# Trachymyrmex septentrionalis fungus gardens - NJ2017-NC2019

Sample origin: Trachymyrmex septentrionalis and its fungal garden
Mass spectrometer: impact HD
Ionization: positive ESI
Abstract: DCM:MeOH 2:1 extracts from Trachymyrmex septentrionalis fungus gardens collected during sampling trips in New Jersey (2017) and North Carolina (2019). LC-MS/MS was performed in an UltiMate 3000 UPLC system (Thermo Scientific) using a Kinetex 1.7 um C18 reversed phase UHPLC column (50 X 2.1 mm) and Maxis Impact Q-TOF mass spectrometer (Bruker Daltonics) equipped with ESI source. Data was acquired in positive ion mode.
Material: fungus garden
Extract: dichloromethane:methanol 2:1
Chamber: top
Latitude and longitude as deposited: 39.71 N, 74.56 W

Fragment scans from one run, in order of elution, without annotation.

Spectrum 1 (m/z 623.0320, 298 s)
> 50 %: 623.033; 540.004 | 10–50 %: 477.986; 558.016; 393.964; 475.990; 455.984; 413.971; 331.944; 415.967; 351.951; 541.007 | ≤ 10 %: 289.932; 269.923; 395.960; 457.981; 287.935; 373.956

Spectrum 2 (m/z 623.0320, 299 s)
> 50 %: 623.031; 540.004 | 10–50 %: 477.986; 558.015; 393.965; 475.990; 455.985; 413.972; 415.966; 331.944 | ≤ 10 %: 541.006; 351.952; 289.932; 457.980; 333.939; 291.927; 125.966; 353.947

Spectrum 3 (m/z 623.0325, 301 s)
> 50 %: 623.032; 540.004 | 10–50 %: 477.986; 558.015; 393.964; 475.991; 455.982; 413.972; 331.944; 415.967; 541.006 | ≤ 10 %: 351.950; 457.978; 289.932; 373.957; 333.939; 269.924; 353.950

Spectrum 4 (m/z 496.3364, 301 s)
> 50 %: 184.054 | 10–50 %: 104.079; 496.336 | ≤ 10 %: 124.974; 185.056; 493.326; 86.066; 478.327; 494.324; 313.263; 258.095; 281.122; 105.082

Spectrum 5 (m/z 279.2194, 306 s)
> 50 %: 95.056; 81.038 | 10–50 %: 67.021; 109.073; 79.023; 107.058; 93.040; 131.062; 105.042; 149.109; 145.079; 91.024; 147.093 | ≤ 10 %: 121.075; 159.097; 119.057; 133.077; 135.091

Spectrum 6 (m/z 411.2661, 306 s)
> 50 %: 281.124 | 10–50 %: 169.027; 156.017; 282.129 | ≤ 10 %: 188.009; 183.043; 312.280; 393.256; 184.054; 411.267; 112.996; 211.076; 109.073; 409.212; 135.057; 185.115; 96.998; 133.075

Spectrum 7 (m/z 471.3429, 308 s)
> 50 %: 471.343 | 10–50 %: 425.335; 235.154; 189.145 | ≤ 10 %: 217.142; 175.128; 426.340; 135.093; 317.201; 271.192; 121.075; 119.060; 191.162; 95.056; 407.325; 133.077; 161.112; 187.129

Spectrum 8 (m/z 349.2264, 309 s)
> 50 %: 349.226 | 10–50 %: 195.081 | ≤ 10 %: 123.090; 161.076

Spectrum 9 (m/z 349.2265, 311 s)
> 50 %: 349.226 | 10–50 %: 195.081 | ≤ 10 %: 347.249; 179.120; 196.082

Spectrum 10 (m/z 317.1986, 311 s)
> 50 %: 317.199 | 10–50 %: 225.144; 121.076 | ≤ 10 %: 315.145; 105.042; 201.146; 193.113; 159.094; 253.180; 108.063; 134.077; 95.054; 271.192

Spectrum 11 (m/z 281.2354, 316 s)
> 50 %: 95.056; 133.077; 81.038; 109.073; 119.059; 105.042; 107.058 | 10–50 %: 147.094; 93.040; 83.055; 91.025; 161.111; 121.075; 69.036; 97.072; 135.092; 123.091; 245.212

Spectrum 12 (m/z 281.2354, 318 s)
> 50 %: 95.056; 109.074; 133.077; 119.060; 147.094; 81.038 | 10–50 %: 105.042; 107.058; 97.072; 161.111; 83.055; 121.075; 93.040; 135.092; 245.212; 91.024; 123.091; 175.129

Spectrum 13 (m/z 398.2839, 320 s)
> 50 %: 118.024; 84.014 | 10–50 %: 109.074; 101.018; 95.057; 245.212; 133.078; 121.075; 81.038; 100.010 | ≤ 10 %: 163.127; 119.059; 161.110; 149.109; 123.091; 93.040; 97.072; 91.025

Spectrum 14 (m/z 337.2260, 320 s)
> 50 %: 207.082; 296.247 | 10–50 %: 278.235; 297.252; 208.083; 95.056 | ≤ 10 %: 109.074; 227.067; 128.119; 154.138; 261.211; 279.237; 121.078; 177.105; 149.109; 110.077; 123.089; 319.213

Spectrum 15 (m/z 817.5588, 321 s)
> 50 %: 184.054 | 10–50 %: 207.081; 501.350; 337.225; 309.064 | ≤ 10 %: 319.212; 500.297; 815.503; 502.357; 208.086; 499.307; 109.073; 500.332; 703.194; 523.298; 185.060; 351.241; 313.260

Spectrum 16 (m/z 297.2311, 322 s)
> 50 %: 183.118 | 10–50 %: 169.138; 95.056; 109.074; 81.039; 251.223 | ≤ 10 %: 153.105; 135.093; 121.075; 184.122; 93.040; 107.058; 83.055; 141.104; 79.023; 113.033; 67.020; 170.141

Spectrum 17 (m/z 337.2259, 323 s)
> 50 %: 207.082; 296.248 | 10–50 %: 278.234; 297.251; 95.057; 335.183; 279.238 | ≤ 10 %: 81.039; 140.083; 208.087; 107.058; 261.206; 142.135; 177.103; 109.074; 183.118; 105.041; 229.060

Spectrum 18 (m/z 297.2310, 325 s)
> 50 %: 183.119 | 10–50 %: 153.105; 95.056; 135.093; 169.138; 93.040; 107.058; 109.074; 81.039; 251.223; 121.075; 83.054 | ≤ 10 %: 79.023; 184.122; 69.037; 97.035; 67.021; 233.212

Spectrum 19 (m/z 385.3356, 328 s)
> 50 %: 268.286; 310.300 | 10–50 %: 292.287; 311.300; 269.289; 97.036; 385.335; 282.305; 149.111; 95.056 | ≤ 10 %: 97.072; 293.277; 83.055; 135.093; 109.075; 107.057; 121.076; 312.296

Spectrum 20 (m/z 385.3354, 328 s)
> 50 %: 268.286; 310.301 | 10–50 %: 292.288; 311.299; 269.290; 385.336; 97.072; 95.057; 97.037; 111.090; 83.056; 109.073; 130.026; 293.279; 149.109 | ≤ 10 %: 81.039; 121.076; 96.051

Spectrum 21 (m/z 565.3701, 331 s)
> 50 %: 565.369 | 10–50 %: 562.400; 563.354; 547.360; 184.054; 563.398; 267.107; 548.359 | ≤ 10 %: 211.078; 149.072; 207.080; 321.230; 337.263; 283.101; 133.077; 95.057; 562.338; 206.099

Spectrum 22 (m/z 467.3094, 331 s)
> 50 %: 467.309 | 10–50 %: 175.128; 189.145; 119.059; 133.078; 465.288; 121.075 | ≤ 10 %: 177.145; 215.164; 135.092; 464.302; 105.042; 235.153; 95.056; 159.096; 149.111; 191.158; 207.156

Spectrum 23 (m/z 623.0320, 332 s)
> 50 %: 623.032; 540.004 | 10–50 %: 477.986; 558.015; 393.964; 475.990; 455.983; 413.972; 415.966; 331.945 | ≤ 10 %: 541.008; 351.951; 269.924; 621.402; 353.947; 457.979; 289.932; 311.938

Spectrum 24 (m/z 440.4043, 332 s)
> 50 %: 340.313; 283.251 | 10–50 %: 440.406; 341.315; 300.279; 284.255; 102.063 | ≤ 10 %: 123.091; 135.093; 301.283; 184.054; 189.146; 147.093; 159.095; 81.038; 133.078; 119.059; 157.080

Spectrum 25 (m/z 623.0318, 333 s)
> 50 %: 623.033; 540.005 | 10–50 %: 477.986; 558.014; 393.965; 475.991; 455.983; 413.971; 331.946; 415.968; 541.006; 351.951 | ≤ 10 %: 289.931; 290.915; 457.978; 395.960; 333.942; 353.949

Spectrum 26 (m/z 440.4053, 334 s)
> 50 %: 340.312; 283.251 | 10–50 %: 440.405; 341.316; 284.254; 102.063; 300.278 | ≤ 10 %: 109.073; 123.091; 107.057; 301.282; 85.034; 342.317; 119.059; 95.057

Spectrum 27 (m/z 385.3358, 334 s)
> 50 %: 268.288; 310.299; 109.074 | 10–50 %: 123.091; 292.287; 184.052; 96.050; 368.342; 269.289; 83.054; 187.128; 116.080; 324.312; 103.022; 121.074; 111.088; 383.339; 149.109

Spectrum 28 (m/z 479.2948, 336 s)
> 50 %: 207.082 | 10–50 %: 123.016; 477.292; 277.205; 167.012; 109.073; 208.085; 145.079; 121.038; 319.214; 137.036; 137.073 | ≤ 10 %: 133.078; 147.091; 183.044; 119.062; 177.105; 131.062

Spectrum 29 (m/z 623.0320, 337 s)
> 50 %: 623.032; 540.004 | 10–50 %: 477.986; 558.016; 393.964; 475.990; 455.984; 545.216; 605.240; 413.970; 415.967; 331.945; 541.008; 573.211 | ≤ 10 %: 351.954; 606.240; 546.222; 289.931

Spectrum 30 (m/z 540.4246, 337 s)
> 50 %: 340.312 | 10–50 %: 283.251; 341.317; 540.424; 123.091 | ≤ 10 %: 102.063; 366.330; 284.255; 81.038; 124.095; 300.280

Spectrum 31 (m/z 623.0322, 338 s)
> 50 %: 623.032; 540.004 | 10–50 %: 558.015; 477.985; 393.965; 475.991; 455.984; 415.967; 413.970; 351.951 | ≤ 10 %: 331.944; 545.218; 605.239; 541.008; 289.931; 573.210; 457.980; 546.217

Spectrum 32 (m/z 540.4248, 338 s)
> 50 %: 340.312 | 10–50 %: 283.251; 341.315; 540.422; 123.091; 102.063 | ≤ 10 %: 284.256; 366.330; 81.039; 342.320; 184.053

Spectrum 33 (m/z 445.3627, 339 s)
> 50 %: 445.363 | 10–50 %: 443.337; 175.092; 427.350; 147.095; 107.059; 109.074; 409.342; 161.111; 315.223; 93.040; 95.055; 159.096; 269.179; 119.061; 175.125; 145.077; 121.076

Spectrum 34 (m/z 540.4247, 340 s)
> 50 %: 340.312 | 10–50 %: 283.251; 341.315; 540.424; 123.091; 102.063 | ≤ 10 %: 284.254; 366.330; 342.319; 300.280; 121.075; 184.053; 81.037

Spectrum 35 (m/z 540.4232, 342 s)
> 50 %: 340.313; 283.250 | 10–50 %: 341.316; 540.424; 497.273; 123.090 | ≤ 10 %: 256.250; 149.111; 537.337; 284.251; 102.063; 121.075; 439.273; 311.283; 227.108; 498.281; 127.012; 184.053

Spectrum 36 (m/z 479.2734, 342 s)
> 50 %: 479.273 | 10–50 %: 371.211; 353.199; 372.216; 477.312 | ≤ 10 %: 325.200; 307.099; 135.093; 159.094; 437.295; 252.037; 413.332; 137.035; 107.057; 145.078; 133.076; 364.167; 308.100

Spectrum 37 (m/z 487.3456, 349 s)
> 50 %: 469.327 | 10–50 %: 470.329; 423.320; 424.323 | ≤ 10 %: 485.108; 485.319; 381.306; 285.171; 331.179; 109.074; 427.318; 135.093; 191.161; 471.332; 133.076; 137.109; 149.112; 425.324

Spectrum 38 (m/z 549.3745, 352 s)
> 50 %: 549.375 | 10–50 %: 547.360 | ≤ 10 %: 321.230; 195.081; 377.256; 319.213; 251.111; 229.128; 184.053; 375.245; 453.352; 109.076; 121.074; 546.351; 320.219; 337.265; 118.059; 322.235

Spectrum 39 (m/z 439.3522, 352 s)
> 50 %: 203.162; 191.161; 137.108 | 10–50 %: 95.057; 189.143; 133.078; 135.094; 175.129; 109.074; 121.075; 123.093; 215.164; 204.165; 145.079; 149.109; 161.111; 192.164; 205.179

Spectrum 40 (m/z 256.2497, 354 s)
> 50 %: 256.249 | 10–50 %: 102.062 | ≤ 10 %: 88.045; 116.077; 97.073

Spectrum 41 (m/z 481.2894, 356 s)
> 50 %: 481.289 | 10–50 %: 355.216; 356.220 | ≤ 10 %: 479.309; 373.230; 357.223; 383.321; 168.045; 207.082; 140.049

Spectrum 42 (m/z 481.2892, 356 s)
> 50 %: 481.288; 355.216 | 10–50 %: 356.220 | ≤ 10 %: 479.311; 207.082; 373.227; 168.046; 357.219; 109.073

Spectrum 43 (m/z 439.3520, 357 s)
> 50 %: 203.162; 191.161 | 10–50 %: 189.145; 121.075; 205.175; 149.110; 147.093; 133.077; 135.093; 204.166; 163.126; 175.128; 107.058; 95.056; 119.060; 249.170; 153.069; 109.073

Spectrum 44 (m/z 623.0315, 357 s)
> 50 %: 623.032; 540.005; 538.255 | 10–50 %: 565.242; 477.986; 558.014; 475.989; 566.249; 393.962; 455.984; 539.259; 521.252; 415.967; 493.257; 413.972; 466.232; 581.276; 607.256

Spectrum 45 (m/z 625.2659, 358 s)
> 50 %: 622.029 | 10–50 %: 623.031; 625.265; 540.004; 538.255 | ≤ 10 %: 565.242; 477.986; 558.016; 566.248; 393.963; 539.258; 455.984; 475.989; 521.253; 413.970; 623.250; 541.005; 451.208

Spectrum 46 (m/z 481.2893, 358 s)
> 50 %: 481.289 | 10–50 %: 355.217; 356.221 | ≤ 10 %: 168.045; 479.338; 140.047; 479.313; 207.082; 373.224; 153.068; 357.220; 123.019

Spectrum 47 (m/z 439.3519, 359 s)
> 50 %: 203.161; 191.160; 189.145 | 10–50 %: 133.076; 121.076; 95.055; 135.093; 201.145; 149.111; 175.128; 109.074; 163.127; 107.058; 147.095; 119.058; 161.111; 153.068; 205.179

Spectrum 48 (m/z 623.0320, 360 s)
> 50 %: 623.033; 540.003 | 10–50 %: 477.986; 558.016; 538.256; 393.965; 475.990; 565.243; 455.984; 413.970; 415.966; 331.944 | ≤ 10 %: 566.248; 541.007; 521.252; 351.950; 539.262; 466.230

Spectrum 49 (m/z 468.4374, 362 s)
> 50 %: 368.344; 311.284 | 10–50 %: 468.436; 369.350; 328.311; 312.287 | ≤ 10 %: 102.063; 453.330; 370.352; 123.091; 109.074; 85.033; 466.344; 329.314; 454.335; 412.374; 465.328

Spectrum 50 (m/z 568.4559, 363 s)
> 50 %: 368.344 | 10–50 %: 311.284; 369.348; 568.457; 123.092 | ≤ 10 %: 102.063; 312.288; 370.350; 394.363; 565.648; 124.094; 328.312

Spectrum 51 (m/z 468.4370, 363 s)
> 50 %: 368.345; 468.437 | 10–50 %: 311.284; 369.348; 312.287; 102.063 | ≤ 10 %: 328.311; 123.092; 453.330; 370.349; 107.058; 454.339; 184.151; 412.375; 313.291; 84.048; 109.072; 184.056

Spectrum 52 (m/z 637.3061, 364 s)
> 50 %: 581.242 | 10–50 %: 525.178; 393.080; 337.015; 582.245; 637.305; 526.181 | ≤ 10 %: 469.114; 147.094; 583.247; 394.084; 239.032; 338.018; 295.097; 470.118

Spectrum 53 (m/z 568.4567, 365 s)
> 50 %: 368.345 | 10–50 %: 568.455; 311.284; 369.348; 123.092 | ≤ 10 %: 565.648; 102.062; 312.287; 328.312; 394.360; 95.055; 313.264; 335.136; 155.085; 370.347; 467.362; 121.075; 211.040

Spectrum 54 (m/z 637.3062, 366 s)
> 50 %: 581.242 | 10–50 %: 525.178; 393.079; 337.014; 582.245; 637.305; 526.181 | ≤ 10 %: 469.113; 147.094; 394.083; 583.247; 239.032; 338.018; 295.098; 470.116

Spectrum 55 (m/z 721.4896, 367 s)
> 50 %: 719.476; 184.054; 561.374 | 10–50 %: 718.493; 591.349; 559.359; 687.483; 562.378; 295.139; 447.236; 577.370; 589.336; 547.358; 533.344; 549.372; 633.398; 579.383; 659.294

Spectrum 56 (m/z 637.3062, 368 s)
> 50 %: 581.241 | 10–50 %: 393.079; 525.177; 337.015; 582.245; 637.306; 526.181; 469.114 | ≤ 10 %: 147.094; 394.083; 583.247; 239.032; 295.097; 338.019; 634.466; 634.431; 635.292; 635.478

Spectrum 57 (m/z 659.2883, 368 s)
> 50 %: 659.289 | ≤ 10 %: 520.509; 329.068; 502.496; 184.054; 335.213; 107.058; 657.417; 349.230; 208.187; 313.264; 95.056; 81.039; 149.071; 109.074; 111.052; 137.072; 656.518

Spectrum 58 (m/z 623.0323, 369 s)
> 50 %: 623.032; 540.004 | 10–50 %: 477.985; 558.014; 393.963; 475.991; 455.982; 413.971; 621.310 | ≤ 10 %: 331.944; 415.966; 541.003; 591.259; 289.932; 351.951; 536.240; 531.234; 287.935

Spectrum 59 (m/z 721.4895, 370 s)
> 50 %: 719.482 | 10–50 %: 184.054; 591.350; 447.231; 577.372; 718.487; 561.374; 559.360; 592.353; 479.260; 589.336; 423.235; 421.215; 461.248; 573.364; 423.264; 575.394; 335.138

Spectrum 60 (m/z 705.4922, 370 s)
> 50 %: 184.054 | 10–50 %: 705.492; 703.475; 561.375 | ≤ 10 %: 562.376; 575.354; 185.057; 615.386; 463.263; 687.484; 335.210; 449.279; 616.390; 702.464; 685.467; 577.369; 688.487

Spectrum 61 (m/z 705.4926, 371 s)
> 50 %: 184.054 | 10–50 %: 703.476; 705.491; 575.353; 561.373 | ≤ 10 %: 559.358; 615.386; 576.358; 185.058; 687.482; 685.465; 391.240; 335.209; 562.378; 702.460; 463.262; 124.974; 337.154

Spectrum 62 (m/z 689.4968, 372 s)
> 50 %: 689.497; 687.481 | 10–50 %: 335.209 | ≤ 10 %: 391.239; 184.052; 686.466; 561.376; 336.210; 575.389; 333.193; 389.222; 392.239; 321.235; 109.074

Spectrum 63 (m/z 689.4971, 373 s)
> 50 %: 689.497; 687.482 | ≤ 10 %: 335.210; 561.375; 575.392; 391.239; 184.054; 686.470; 333.194; 576.397; 562.379; 392.242; 321.231; 319.212; 389.220; 377.259

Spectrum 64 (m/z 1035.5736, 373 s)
> 50 %: 1035.572; 1002.572 | 10–50 %: 1003.574; 593.276; 969.575; 970.580; 259.156; 561.264; 489.206; 594.276; 1004.581; 260.159; 694.365; 971.582; 693.364; 637.299 | ≤ 10 %: 545.269; 341.112

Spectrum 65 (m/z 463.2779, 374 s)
> 50 %: 463.278 | 10–50 %: 355.217; 356.220 | ≤ 10 %: 161.111; 373.231; 121.075; 427.354; 145.078; 147.094; 109.073; 159.096; 357.226; 135.092; 133.077; 123.091; 409.345; 95.056; 184.052

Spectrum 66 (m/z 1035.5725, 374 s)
> 50 %: 1035.572; 1002.574 | 10–50 %: 1003.577; 969.576; 970.578; 259.156; 593.276; 561.266; 971.588; 489.205; 693.362; 936.576; 694.372; 1004.582; 260.159; 594.279; 937.578 | ≤ 10 %: 528.264

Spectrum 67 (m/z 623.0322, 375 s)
> 50 %: 623.031; 540.004 | 10–50 %: 477.985; 558.016; 475.989; 393.964; 455.983; 415.966; 413.972 | ≤ 10 %: 331.944; 541.006; 621.274; 351.952; 289.933; 561.247; 457.981; 478.982; 287.936

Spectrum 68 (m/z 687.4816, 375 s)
> 50 %: 687.480 | 10–50 %: 685.467; 561.373; 391.239; 575.392 | ≤ 10 %: 335.211; 184.055; 259.155; 319.213; 576.396; 562.377; 389.221; 333.191; 282.266; 331.176; 317.198; 373.232; 321.231

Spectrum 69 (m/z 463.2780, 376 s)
> 50 %: 463.278 | 10–50 %: 355.216 | ≤ 10 %: 356.220; 373.227; 131.022; 357.226

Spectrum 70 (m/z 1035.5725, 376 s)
> 50 %: 593.274; 1035.567; 1002.572 | 10–50 %: 1003.575; 259.154; 969.578; 594.279; 970.580; 1032.712; 694.367; 1031.705; 184.055; 489.206; 528.271; 971.578; 937.583; 676.354; 545.268

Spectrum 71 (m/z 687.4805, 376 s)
> 50 %: 687.482; 685.466 | 10–50 %: 561.375 | ≤ 10 %: 391.242; 335.209; 575.391; 562.379; 319.214; 282.269; 375.242; 666.644; 576.396; 184.054; 573.373; 333.190; 259.155; 684.444; 336.216

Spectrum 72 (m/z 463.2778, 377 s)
> 50 %: 463.278 | 10–50 %: 355.216 | ≤ 10 %: 356.220; 131.023; 373.227; 357.224; 135.093; 168.044; 140.048

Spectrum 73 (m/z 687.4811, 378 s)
> 50 %: 687.482; 685.466 | 10–50 %: 391.240; 335.210; 559.360 | ≤ 10 %: 319.213; 573.376; 184.053; 375.241; 561.367; 282.264; 560.361; 333.192; 574.382; 331.174; 317.196; 109.074; 391.200

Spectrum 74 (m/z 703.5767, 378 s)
> 50 %: 184.054 | 10–50 %: 701.462 | ≤ 10 %: 185.057; 575.355; 547.356; 463.264; 335.211; 603.386; 576.358; 571.325; 687.480; 86.067; 391.241; 559.357; 124.976
